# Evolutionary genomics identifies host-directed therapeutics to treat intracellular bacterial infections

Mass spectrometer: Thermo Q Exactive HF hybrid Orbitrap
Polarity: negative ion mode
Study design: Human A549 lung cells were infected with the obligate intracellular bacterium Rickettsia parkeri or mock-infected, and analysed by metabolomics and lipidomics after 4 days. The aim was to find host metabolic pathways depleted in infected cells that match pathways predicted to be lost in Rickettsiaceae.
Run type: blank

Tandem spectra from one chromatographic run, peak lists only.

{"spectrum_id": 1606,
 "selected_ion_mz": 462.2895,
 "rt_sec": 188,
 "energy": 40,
 "ms2": [
  {"moz": 106.9573, "intensity": 10},
  {"moz": 121.9542, "intensity": 83},
  {"moz": 169.9464, "intensity": 10},
  {"moz": 220.9451, "intensity": 10},
  {"moz": 301.7959, "intensity": 28},
  {"moz": 311.2956, "intensity": 64},
  {"moz": 363.0789, "intensity": 11},
  {"moz": 420.9914, "intensity": 10},
  {"moz": 462.2896, "intensity": 100}
]}

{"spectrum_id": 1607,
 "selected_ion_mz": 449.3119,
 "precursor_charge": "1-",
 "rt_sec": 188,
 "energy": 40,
 "ms2": [
  {"moz": 53.8188, "intensity": 53},
  {"moz": 73.2404, "intensity": 58},
  {"moz": 77.6402, "intensity": 62},
  {"moz": 107.4579, "intensity": 72},
  {"moz": 301.7916, "intensity": 100}
]}

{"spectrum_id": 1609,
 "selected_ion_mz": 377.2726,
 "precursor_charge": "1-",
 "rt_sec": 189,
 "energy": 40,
 "ms2": [
  {"moz": 51.6393, "intensity": 100},
  {"moz": 73.9962, "intensity": 84},
  {"moz": 94.4199, "intensity": 99},
  {"moz": 96.2332, "intensity": 93},
  {"moz": 151.1486, "intensity": 86},
  {"moz": 196.9102, "intensity": 100}
]}

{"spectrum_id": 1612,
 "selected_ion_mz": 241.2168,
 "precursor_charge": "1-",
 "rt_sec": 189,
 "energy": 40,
 "ms2": [
  {"moz": 154.9462, "intensity": 24},
  {"moz": 185.8279, "intensity": 14},
  {"moz": 241.2163, "intensity": 100}
]}

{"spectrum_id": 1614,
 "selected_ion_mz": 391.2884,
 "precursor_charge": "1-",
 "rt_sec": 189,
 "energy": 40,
 "ms2": [
  {"moz": 59.0125, "intensity": 100},
  {"moz": 331.2653, "intensity": 2}
]}

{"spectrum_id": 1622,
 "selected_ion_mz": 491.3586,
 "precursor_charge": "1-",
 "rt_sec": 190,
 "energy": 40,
 "ms2": [
  {"moz": 64.6228, "intensity": 16},
  {"moz": 64.9850, "intensity": 15},
  {"moz": 289.5687, "intensity": 18},
  {"moz": 301.8006, "intensity": 100},
  {"moz": 430.3620, "intensity": 22}
]}

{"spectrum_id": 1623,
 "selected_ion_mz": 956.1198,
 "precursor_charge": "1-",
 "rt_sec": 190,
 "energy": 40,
 "ms2": [
  {"moz": 72.0522, "intensity": 71},
  {"moz": 86.0163, "intensity": 95},
  {"moz": 119.8637, "intensity": 72},
  {"moz": 179.9281, "intensity": 73},
  {"moz": 301.8103, "intensity": 100}
]}

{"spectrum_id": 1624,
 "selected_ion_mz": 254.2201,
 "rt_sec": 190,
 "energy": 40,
 "ms2": [
  {"moz": 50.8444, "intensity": 9},
  {"moz": 51.1594, "intensity": 8},
  {"moz": 59.5093, "intensity": 9},
  {"moz": 60.2253, "intensity": 8},
  {"moz": 80.9980, "intensity": 8},
  {"moz": 96.2371, "intensity": 8},
  {"moz": 132.4002, "intensity": 12},
  {"moz": 145.8014, "intensity": 8},
  {"moz": 254.2206, "intensity": 100}
]}

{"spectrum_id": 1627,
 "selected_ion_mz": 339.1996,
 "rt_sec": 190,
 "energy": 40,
 "ms2": [
  {"moz": 79.8991, "intensity": 5},
  {"moz": 183.0112, "intensity": 36},
  {"moz": 280.6924, "intensity": 6},
  {"moz": 301.7891, "intensity": 8},
  {"moz": 339.1992, "intensity": 100}
]}

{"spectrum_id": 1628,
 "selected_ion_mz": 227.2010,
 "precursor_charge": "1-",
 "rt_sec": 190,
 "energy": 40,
 "ms2": [
  {"moz": 57.0331, "intensity": 8},
  {"moz": 86.9216, "intensity": 8},
  {"moz": 90.0496, "intensity": 8},
  {"moz": 95.0805, "intensity": 9},
  {"moz": 227.2009, "intensity": 100}
]}

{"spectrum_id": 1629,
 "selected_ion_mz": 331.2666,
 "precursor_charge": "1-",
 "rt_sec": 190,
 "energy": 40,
 "ms2": [
  {"moz": 76.9687, "intensity": 6},
  {"moz": 285.7879, "intensity": 7},
  {"moz": 295.2457, "intensity": 13},
  {"moz": 301.7748, "intensity": 13},
  {"moz": 301.8106, "intensity": 8},
  {"moz": 313.2548, "intensity": 15},
  {"moz": 331.2665, "intensity": 100}
]}

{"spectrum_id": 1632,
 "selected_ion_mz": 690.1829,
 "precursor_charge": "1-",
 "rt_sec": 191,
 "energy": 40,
 "ms2": [
  {"moz": 198.8163, "intensity": 10},
  {"moz": 230.7679, "intensity": 11},
  {"moz": 255.2322, "intensity": 100},
  {"moz": 293.2310, "intensity": 11},
  {"moz": 301.7912, "intensity": 16},
  {"moz": 580.2126, "intensity": 79}
]}

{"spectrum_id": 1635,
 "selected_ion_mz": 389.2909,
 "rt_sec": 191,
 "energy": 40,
 "ms2": [
  {"moz": 59.0125, "intensity": 100},
  {"moz": 61.9872, "intensity": 24},
  {"moz": 220.1468, "intensity": 21},
  {"moz": 301.7860, "intensity": 54}
]}

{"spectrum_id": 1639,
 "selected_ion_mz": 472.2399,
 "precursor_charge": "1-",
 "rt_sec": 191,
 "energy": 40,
 "ms2": [
  {"moz": 61.9871, "intensity": 100},
  {"moz": 72.9647, "intensity": 14},
  {"moz": 156.1499, "intensity": 14},
  {"moz": 301.7842, "intensity": 20}
]}

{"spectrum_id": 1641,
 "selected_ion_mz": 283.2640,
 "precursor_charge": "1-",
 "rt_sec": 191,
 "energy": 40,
 "ms2": [
  {"moz": 59.0126, "intensity": 1},
  {"moz": 283.2639, "intensity": 100}
]}

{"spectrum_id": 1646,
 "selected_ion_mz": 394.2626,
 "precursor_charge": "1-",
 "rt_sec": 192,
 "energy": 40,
 "ms2": [
  {"moz": 59.0127, "intensity": 14},
  {"moz": 61.9870, "intensity": 100},
  {"moz": 152.1648, "intensity": 7},
  {"moz": 237.9527, "intensity": 6},
  {"moz": 301.8104, "intensity": 8}
]}

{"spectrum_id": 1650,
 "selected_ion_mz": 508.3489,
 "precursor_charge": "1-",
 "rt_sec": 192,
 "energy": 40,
 "ms2": [
  {"moz": 61.9872, "intensity": 100},
  {"moz": 274.3280, "intensity": 25},
  {"moz": 301.7674, "intensity": 52},
  {"moz": 301.8082, "intensity": 75},
  {"moz": 304.7496, "intensity": 22},
  {"moz": 398.9715, "intensity": 22}
]}

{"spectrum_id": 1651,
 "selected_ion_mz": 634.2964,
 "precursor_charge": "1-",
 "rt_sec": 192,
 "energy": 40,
 "ms2": [
  {"moz": 61.9871, "intensity": 79},
  {"moz": 96.0130, "intensity": 20},
  {"moz": 133.8270, "intensity": 23},
  {"moz": 165.8694, "intensity": 22},
  {"moz": 273.0488, "intensity": 22},
  {"moz": 301.7928, "intensity": 32},
  {"moz": 312.2907, "intensity": 100}
]}

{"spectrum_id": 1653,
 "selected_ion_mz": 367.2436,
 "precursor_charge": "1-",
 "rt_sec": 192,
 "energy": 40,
 "ms2": [
  {"moz": 59.0125, "intensity": 96},
  {"moz": 97.8952, "intensity": 56},
  {"moz": 125.8700, "intensity": 56},
  {"moz": 202.9878, "intensity": 67},
  {"moz": 217.0010, "intensity": 58},
  {"moz": 301.7977, "intensity": 100}
]}

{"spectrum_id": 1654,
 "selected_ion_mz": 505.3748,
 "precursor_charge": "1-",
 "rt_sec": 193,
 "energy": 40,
 "ms2": [
  {"moz": 59.0124, "intensity": 100},
  {"moz": 83.0094, "intensity": 8},
  {"moz": 97.8612, "intensity": 8},
  {"moz": 178.1588, "intensity": 8},
  {"moz": 238.7641, "intensity": 9},
  {"moz": 376.6510, "intensity": 8}
]}

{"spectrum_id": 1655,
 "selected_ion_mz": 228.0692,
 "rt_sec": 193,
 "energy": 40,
 "ms2": [
  {"moz": 92.0493, "intensity": 18},
  {"moz": 141.0002, "intensity": 24},
  {"moz": 156.0112, "intensity": 100},
  {"moz": 215.2185, "intensity": 16},
  {"moz": 228.0694, "intensity": 93}
]}

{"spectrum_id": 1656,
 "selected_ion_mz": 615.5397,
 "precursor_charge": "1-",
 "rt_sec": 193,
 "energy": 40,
 "ms2": [
  {"moz": 103.8647, "intensity": 16},
  {"moz": 105.1082, "intensity": 16},
  {"moz": 283.2629, "intensity": 100},
  {"moz": 301.7854, "intensity": 33}
]}

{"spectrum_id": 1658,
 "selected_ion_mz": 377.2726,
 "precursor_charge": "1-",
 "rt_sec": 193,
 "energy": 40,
 "ms2": [
  {"moz": 54.9995, "intensity": 54},
  {"moz": 151.0647, "intensity": 58},
  {"moz": 221.0472, "intensity": 65},
  {"moz": 248.2542, "intensity": 66},
  {"moz": 275.1331, "intensity": 69},
  {"moz": 301.7870, "intensity": 100}
]}

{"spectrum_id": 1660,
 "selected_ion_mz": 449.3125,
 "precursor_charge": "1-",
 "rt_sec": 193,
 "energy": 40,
 "ms2": [
  {"moz": 56.9370, "intensity": 81},
  {"moz": 60.1421, "intensity": 84},
  {"moz": 65.8202, "intensity": 82},
  {"moz": 87.4713, "intensity": 83},
  {"moz": 94.1236, "intensity": 100},
  {"moz": 396.8230, "intensity": 97}
]}

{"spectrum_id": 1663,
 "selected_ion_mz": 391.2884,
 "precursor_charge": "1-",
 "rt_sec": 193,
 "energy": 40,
 "ms2": [
  {"moz": 59.0125, "intensity": 100}
]}

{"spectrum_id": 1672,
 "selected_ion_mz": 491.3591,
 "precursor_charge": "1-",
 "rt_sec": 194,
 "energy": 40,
 "ms2": [
  {"moz": 59.9614, "intensity": 64},
  {"moz": 67.1002, "intensity": 62},
  {"moz": 111.0084, "intensity": 75},
  {"moz": 271.7123, "intensity": 81},
  {"moz": 301.8063, "intensity": 100}
]}

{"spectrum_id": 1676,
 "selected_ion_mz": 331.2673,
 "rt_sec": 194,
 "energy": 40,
 "ms2": [
  {"moz": 76.9688, "intensity": 6},
  {"moz": 91.0298, "intensity": 6},
  {"moz": 245.8749, "intensity": 5},
  {"moz": 295.2456, "intensity": 14},
  {"moz": 313.2555, "intensity": 12},
  {"moz": 331.2666, "intensity": 100}
]}

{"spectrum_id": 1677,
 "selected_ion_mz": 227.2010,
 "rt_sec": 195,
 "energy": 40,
 "ms2": [
  {"moz": 87.7946, "intensity": 7},
  {"moz": 88.9152, "intensity": 7},
  {"moz": 120.7205, "intensity": 8},
  {"moz": 150.0576, "intensity": 8},
  {"moz": 216.6744, "intensity": 8},
  {"moz": 227.2012, "intensity": 100}
]}

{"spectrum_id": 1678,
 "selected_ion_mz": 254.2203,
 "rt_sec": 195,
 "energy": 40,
 "ms2": [
  {"moz": 55.7124, "intensity": 9},
  {"moz": 62.6165, "intensity": 8},
  {"moz": 77.0546, "intensity": 9},
  {"moz": 78.5489, "intensity": 8},
  {"moz": 102.1489, "intensity": 8},
  {"moz": 110.9598, "intensity": 8},
  {"moz": 116.2662, "intensity": 8},
  {"moz": 121.3031, "intensity": 12},
  {"moz": 158.3318, "intensity": 8},
  {"moz": 254.2205, "intensity": 100}
]}

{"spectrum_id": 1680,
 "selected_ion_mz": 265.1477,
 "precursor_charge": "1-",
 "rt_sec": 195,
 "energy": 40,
 "ms2": [
  {"moz": 82.9588, "intensity": 4},
  {"moz": 96.9590, "intensity": 100},
  {"moz": 116.1546, "intensity": 4},
  {"moz": 119.8739, "intensity": 4},
  {"moz": 138.0099, "intensity": 4},
  {"moz": 265.1481, "intensity": 92}
]}
